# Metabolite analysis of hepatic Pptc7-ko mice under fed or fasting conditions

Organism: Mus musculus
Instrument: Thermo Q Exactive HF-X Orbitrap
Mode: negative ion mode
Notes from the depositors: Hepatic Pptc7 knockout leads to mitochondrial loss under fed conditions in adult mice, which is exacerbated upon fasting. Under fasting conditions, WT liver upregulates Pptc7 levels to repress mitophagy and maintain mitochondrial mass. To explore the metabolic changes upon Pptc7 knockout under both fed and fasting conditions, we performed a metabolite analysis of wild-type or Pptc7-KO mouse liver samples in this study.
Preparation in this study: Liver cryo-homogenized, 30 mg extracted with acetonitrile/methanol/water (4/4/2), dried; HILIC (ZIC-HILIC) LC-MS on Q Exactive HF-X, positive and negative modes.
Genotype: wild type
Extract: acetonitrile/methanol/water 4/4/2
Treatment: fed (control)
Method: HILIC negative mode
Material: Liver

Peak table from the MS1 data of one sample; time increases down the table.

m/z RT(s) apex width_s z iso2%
85.0286 638 5.0e6 3 - -
99.0079 638 2.4e6 3 - -
111.0079 638 1.6e6 3 - -
202.9780 638 1.4e6 3 - -
250.0074 638 1.4e6 3 - -
165.0399 638 1.0e6 5 - -
762.0303 638 9.0e5 2 - -
406.0018 639 3.5e6 3 - -
116.0345 639 3.3e6 3 - -
350.5279 639 1.6e6 3 - -
177.0399 639 1.5e6 3 - -
563.0689 639 1.3e6 4 - -
494.0479 639 1.1e6 3 - -
166.0174 639 1.1e6 5 - -
163.0242 639 1.1e6 6 - -
418.0929 639 8.5e5 3 - -
111.0191 639 7.7e5 3 - -
152.0016 639 7.2e5 3 - -
138.9699 639 1.9e6 5 - -
306.1800 639 1.6e6 3 - -
229.0119 639 1.1e6 3 - -
448.1133 640 7.7e5 5 - -
557.0807 640 7.2e5 4 - -
357.1043 640 3.0e6 8 - -
202.0718 640 1.3e6 5 - -
410.0506 640 9.8e5 7 - -
115.0392 640 9.4e5 53 - -
154.8757 640 7.8e5 6 - -
307.3967 641 3.5e6 5 - -
304.7653 641 3.2e6 5 - -
306.3620 641 1.3e6 5 - -
74.0237 641 1.1e6 8 - -
304.4845 641 1.1e6 3 - -
307.6723 641 1.1e6 5 - -
199.0721 641 7.9e5 5 - -
144.6330 641 7.7e5 6 - -
145.4905 641 7.3e5 6 - -
229.1021 641 7.0e5 5 - -
286.0938 642 9.6e5 3 - -
185.0564 642 9.5e5 5 - -
146.0453 642 1.8e6 6 - -
179.0456 642 1.7e6 4 - -
198.0881 642 1.3e6 5 - -
76.5211 642 1.3e6 5 - -
76.5177 642 1.3e6 5 - -
197.0565 642 1.2e6 6 - -
171.0768 642 1.2e6 6 - -
99.0554 642 9.0e5 5 - -
141.0663 642 8.2e5 5 - -
166.0980 642 6.9e5 4 - -
181.0612 642 6.5e5 5 - -
143.0455 643 5.7e6 5 - -
156.0295 643 5.6e6 4 - -
160.0068 643 5.1e6 5 - -
177.0334 643 3.6e6 5 - -
260.0885 643 3.0e6 5 - -
366.0439 643 2.3e6 7 - -
291.1322 643 2.0e6 4 - -
242.0780 643 1.8e6 5 - -
344.0325 643 1.7e6 6 - -
303.3574 643 1.5e6 3 - -
153.0663 643 1.5e6 5 - -
262.0865 643 1.4e6 5 - -
313.1132 643 1.3e6 4 - -
184.1087 643 1.2e6 4 - -
241.0496 643 1.2e6 5 - -
125.0349 643 1.2e6 4 - -
84.0445 643 1.2e6 4 - -
303.6181 643 1.1e6 3 - -
308.8335 643 1.1e6 3 - -
308.5662 643 9.3e5 3 - -
155.0819 643 9.1e5 5 - -
271.7973 643 9.0e5 5 - -
307.7218 643 9.0e5 4 - -
82.0289 643 8.2e5 4 - -
76.5629 643 8.1e5 4 - -
306.4311 643 5.7e6 4 1 -
146.0584 643 5.0e6 5 - -
635.1431 643 3.7e6 6 1 14
174.0402 643 3.4e6 5 - -
101.0711 643 3.2e6 5 - -
109.0399 643 1.3e6 4 - -
361.9960 643 9.3e5 5 - -
135.0556 643 9.3e5 5 - -
112.0395 644 1.6e6 5 - -
87.0442 644 7.5e5 4 - -
651.1099 644 7.4e5 6 - -
218.0667 644 3.8e6 4 - -
227.0646 644 2.8e6 6 - -
133.1117 644 2.8e6 3 - -
160.9107 645 3.0e6 2 - -
412.5341 645 2.1e6 4 - -
319.0270 645 1.5e6 8 - -
161.0449 645 5.6e6 4 1 -
132.9846 645 3.2e6 3 - -
158.9111 645 2.5e6 3 - -
253.0499 645 2.5e6 4 - -
101.0235 646 5.8e6 53 - -
72.9921 646 3.6e6 3 - -
239.0344 646 1.2e6 4 - -
91.0292 646 1.2e6 20 - -
114.9354 646 1.1e6 3 - -
133.3905 646 1.1e6 3 3 -
132.6380 646 1.0e6 3 - -
174.9699 646 6.4e5 5 - -
275.0218 647 3.2e6 3 - -
331.9480 647 2.7e6 4 1 -
274.0254 647 7.7e5 3 - -
232.9392 647 2.5e6 3 1 -
618.0863 647 1.5e6 4 - -
123.9012 647 1.3e6 11 - -
72.9921 648 3.9e6 3 - -
235.9535 648 2.5e6 3 - -
233.9242 648 2.4e6 7 - -
208.9343 648 2.0e6 4 - -
373.0388 648 1.4e6 3 - -
116.0246 648 1.3e6 61 - -
262.0935 648 1.2e6 4 - -
146.9651 648 9.1e5 4 - -
210.9313 648 8.4e5 4 - -
313.9312 648 6.8e5 2 - -
136.8907 648 6.5e5 5 - -
133.0413 648 4.7e6 5 - -
310.9022 648 4.3e6 5 - -
292.8918 648 4.2e6 6 - -
355.0885 648 4.0e6 6 - -
231.0986 648 2.5e6 5 1 -
133.1114 648 2.0e6 2 - -
370.8690 648 1.9e6 6 - -
134.8937 648 1.8e6 6 - -
216.0987 648 1.2e6 3 - -
311.9018 648 8.6e5 5 - -
294.8884 648 6.8e5 5 - -
96.9752 649 1.8e6 19 - -
386.9697 649 1.7e6 5 - -
317.1356 649 1.5e6 3 - -
333.0593 649 1.1e6 5 - -
293.8913 649 7.1e5 6 - -
235.9916 649 2.3e6 7 - -
444.9238 649 1.9e6 6 1 17
348.9358 649 1.8e6 7 1 -
426.9131 649 1.6e6 8 - -
313.9692 649 8.7e5 4 - -
125.8992 649 6.6e5 6 - -
314.9655 650 2.8e6 4 1 -
320.0113 650 9.5e5 5 - -
144.0771 650 9.5e5 4 - -
207.9554 650 3.7e6 4 - -
721.0033 650 2.9e6 3 1 17
272.8834 650 2.6e6 5 - -
330.0144 650 1.7e6 4 - -
593.0441 650 1.6e6 3 - -
247.9900 650 1.3e6 4 - -
574.0600 650 1.1e6 5 - -
603.0046 650 1.0e6 4 - -
79.9564 650 1.0e6 2 - -
113.0348 650 1.0e6 5 - -
234.0619 650 9.5e5 4 - -
369.0030 650 9.3e5 4 2 -
576.0339 650 8.8e5 4 - -
111.0191 650 8.2e5 5 - -
397.9887 650 6.6e5 5 - -
170.0120 651 3.2e6 4 - -
156.0270 651 2.4e6 4 - -
422.0876 651 2.1e6 3 - -
323.0287 651 1.5e6 4 - -
584.0214 651 1.5e6 3 - -
522.0427 651 1.1e6 5 - -
302.9986 651 6.5e5 3 - -
278.0882 651 8.7e5 4 - -
306.1196 651 7.5e5 2 - -
272.0544 651 6.9e5 6 - -
168.0272 652 2.8e6 5 - -
217.0828 652 2.7e6 5 - -
462.0322 652 1.9e6 3 1 13
228.0488 652 1.3e6 5 - -
183.9703 652 8.1e5 5 - -
147.0422 653 1.7e6 6 - -
221.0665 653 1.4e6 6 - -
177.0399 653 1.2e6 5 - -
279.0723 653 1.2e6 4 - -
245.9712 653 9.0e5 5 - -
315.0814 653 7.6e5 4 - -
254.9913 653 4.8e6 4 1 -
613.1405 653 3.0e6 3 1 -
485.1024 653 2.4e6 4 1 -
535.0382 653 1.6e6 3 1 -
242.0472 653 1.3e6 3 2 -
624.5670 653 1.2e6 3 - -
424.0857 653 9.2e5 3 - -
809.1562 653 6.8e5 3 - -
406.0929 654 1.5e6 3 - -
114.0188 654 1.2e6 8 - -
114.9354 654 7.4e5 3 - -
132.9141 654 2.8e6 2 - -
133.1113 654 1.6e6 2 - -
133.1146 654 9.8e5 3 - -
836.0686 654 7.2e5 5 - -
684.0852 654 6.6e5 4 - -
662.6042 655 4.2e6 4 - -
